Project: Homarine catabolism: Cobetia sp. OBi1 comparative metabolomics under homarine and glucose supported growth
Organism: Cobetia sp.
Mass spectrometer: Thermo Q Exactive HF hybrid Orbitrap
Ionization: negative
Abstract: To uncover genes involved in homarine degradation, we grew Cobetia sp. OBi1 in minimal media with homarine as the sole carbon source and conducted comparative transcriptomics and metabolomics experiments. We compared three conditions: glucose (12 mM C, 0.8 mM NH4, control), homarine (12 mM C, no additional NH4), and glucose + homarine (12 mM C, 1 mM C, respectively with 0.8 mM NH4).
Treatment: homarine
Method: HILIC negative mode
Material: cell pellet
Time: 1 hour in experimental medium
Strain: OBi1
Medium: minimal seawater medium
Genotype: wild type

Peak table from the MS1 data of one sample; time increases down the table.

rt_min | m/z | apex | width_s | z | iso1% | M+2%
0.19 | 164.035 | 3.1e4 | 14 | - | - | -
0.20 | 132.928 | 4.4e4 | 25 | - | - | -
0.25 | 145.013 | 3.8e4 | 26 | - | - | -
0.25 | 117.066 | 3.2e4 | 17 | - | - | -
0.27 | 143.070 | 3.2e4 | 16 | - | - | -
0.34 | 76.987 | 2.9e5 | 6 | - | - | -
0.34 | 133.051 | 2.9e5 | 6 | - | - | -
0.34 | 130.040 | 2.9e5 | 4 | - | - | -
0.34 | 148.051 | 2.9e5 | 4 | - | - | -
0.34 | 163.062 | 2.8e5 | 5 | - | - | -
0.34 | 105.045 | 2.7e5 | 4 | - | - | -
0.34 | 147.067 | 2.7e5 | 5 | - | - | -
0.34 | 95.024 | 2.7e5 | 4 | - | - | -
0.34 | 123.055 | 2.6e5 | 4 | - | - | -
0.34 | 81.045 | 2.6e5 | 4 | - | - | -
0.34 | 111.055 | 2.6e5 | 4 | - | - | -
0.34 | 122.035 | 2.4e5 | 6 | - | - | -
0.34 | 134.035 | 2.3e5 | 5 | - | - | -
0.34 | 118.040 | 2.3e5 | 5 | - | - | -
0.34 | 124.050 | 2.2e5 | 4 | - | - | -
0.34 | 150.066 | 2.0e5 | 7 | - | - | -
0.34 | 171.067 | 2.0e5 | 6 | - | - | -
0.34 | 97.040 | 1.9e5 | 4 | - | - | -
0.34 | 138.066 | 1.9e5 | 6 | - | - | -
0.34 | 107.024 | 1.8e5 | 5 | - | - | -
0.34 | 159.067 | 1.8e5 | 7 | - | - | -
0.34 | 157.051 | 1.6e5 | 6 | - | - | -
0.34 | 69.008 | 1.5e5 | 3 | - | - | -
0.34 | 108.019 | 1.5e5 | 7 | - | - | -
0.34 | 134.071 | 1.5e5 | 6 | - | - | -
0.34 | 175.062 | 1.3e5 | 7 | - | - | -
0.34 | 162.067 | 1.2e5 | 6 | - | - | -
0.34 | 189.077 | 1.2e5 | 8 | - | - | -
0.34 | 173.082 | 1.2e5 | 6 | - | - | -
0.34 | 94.029 | 8.7e4 | 4 | - | - | -
0.34 | 125.035 | 8.1e4 | 4 | - | - | -
0.34 | 188.093 | 6.1e4 | 3 | - | - | -
0.34 | 89.013 | 6.1e4 | 7 | - | - | -
0.34 | 198.954 | 4.2e4 | 19 | - | - | -
0.34 | 63.961 | 3.5e4 | 9 | - | - | -
0.34 | 155.946 | 2.9e4 | 17 | - | - | -
0.36 | 227.179 | 5.1e4 | 4 | - | - | -
0.36 | 119.009 | 3.2e4 | 11 | - | - | -
0.36 | 146.097 | 3.1e4 | 8 | - | - | -
0.37 | 61.027 | 3.8e4 | 19 | - | - | -
0.37 | 141.055 | 3.6e4 | 20 | - | - | -
0.39 | 87.027 | 3.3e4 | 24 | - | - | -
0.41 | 211.277 | 6.1e4 | 14 | - | - | -
0.41 | 212.876 | 5.9e4 | 9 | - | - | -
0.42 | 61.017 | 1.6e5 | 4 | - | - | -
0.42 | 212.132 | 6.9e4 | 23 | - | - | -
0.42 | 227.174 | 5.1e4 | 7 | - | - | -
0.42 | 244.001 | 4.3e4 | 30 | - | - | -
0.42 | 257.239 | 4.0e4 | 48 | - | - | -
0.42 | 212.237 | 2.9e4 | 18 | - | - | -
0.44 | 250.145 | 4.2e4 | 49 | - | - | -
0.44 | 200.997 | 3.8e4 | 19 | - | - | -
0.44 | 198.022 | 3.2e4 | 27 | - | - | -
0.44 | 224.038 | 3.2e4 | 22 | - | - | -
0.44 | 151.039 | 2.9e4 | 10 | - | - | -
0.46 | 133.051 | 2.9e5 | 3 | - | - | -
0.46 | 130.040 | 2.8e5 | 8 | - | - | -
0.46 | 105.045 | 2.5e5 | 6 | - | - | -
0.46 | 118.040 | 2.3e5 | 4 | - | - | -
0.46 | 171.067 | 2.2e5 | 4 | - | - | -
0.46 | 163.062 | 2.2e5 | 5 | - | - | -
0.46 | 147.067 | 1.9e5 | 8 | - | - | -
0.46 | 157.051 | 1.8e5 | 7 | - | - | -
0.46 | 150.066 | 1.8e5 | 4 | - | - | -
0.46 | 146.071 | 1.1e5 | 14 | - | - | -
0.46 | 175.062 | 9.6e4 | 8 | - | - | -
0.46 | 185.082 | 6.9e4 | 15 | - | - | -
0.46 | 173.046 | 6.6e4 | 11 | - | - | -
0.46 | 123.019 | 3.7e4 | 10 | - | - | -
0.48 | 136.051 | 2.5e5 | 5 | - | - | -
0.48 | 121.051 | 2.4e5 | 5 | - | - | -
0.48 | 110.035 | 2.0e5 | 5 | - | - | -
0.48 | 76.987 | 1.5e5 | 5 | - | - | -
0.48 | 66.008 | 1.5e5 | 4 | - | - | -
0.48 | 96.056 | 1.4e5 | 9 | - | - | -
0.48 | 138.066 | 1.1e5 | 4 | - | - | -
0.48 | 69.008 | 9.6e4 | 6 | - | - | -
0.48 | 177.077 | 9.5e4 | 5 | - | - | -
0.48 | 149.046 | 9.1e4 | 5 | - | - | -
0.48 | 140.993 | 8.5e4 | 49 | - | - | -
0.48 | 134.071 | 6.8e4 | 4 | - | - | -
0.48 | 204.088 | 3.8e4 | 6 | - | - | -
0.48 | 112.039 | 2.9e4 | 6 | - | - | -
0.48 | 113.060 | 2.9e4 | 34 | - | - | -
0.49 | 61.003 | 6.3e4 | 10 | - | - | -
0.49 | 91.039 | 2.9e4 | 14 | - | - | -
0.51 | 61.036 | 6.4e4 | 16 | - | - | -
0.51 | 116.034 | 3.6e4 | 42 | - | - | -
0.51 | 84.027 | 3.2e4 | 6 | - | - | -
0.51 | 81.963 | 3.0e4 | 12 | - | - | -
0.53 | 93.018 | 3.6e4 | 9 | - | - | -
0.54 | 212.015 | 5.2e4 | 11 | - | - | -
0.54 | 227.169 | 5.0e4 | 4 | - | - | -
0.56 | 292.192 | 4.7e4 | 27 | - | - | -
0.59 | 125.035 | 5.1e4 | 36 | - | - | -
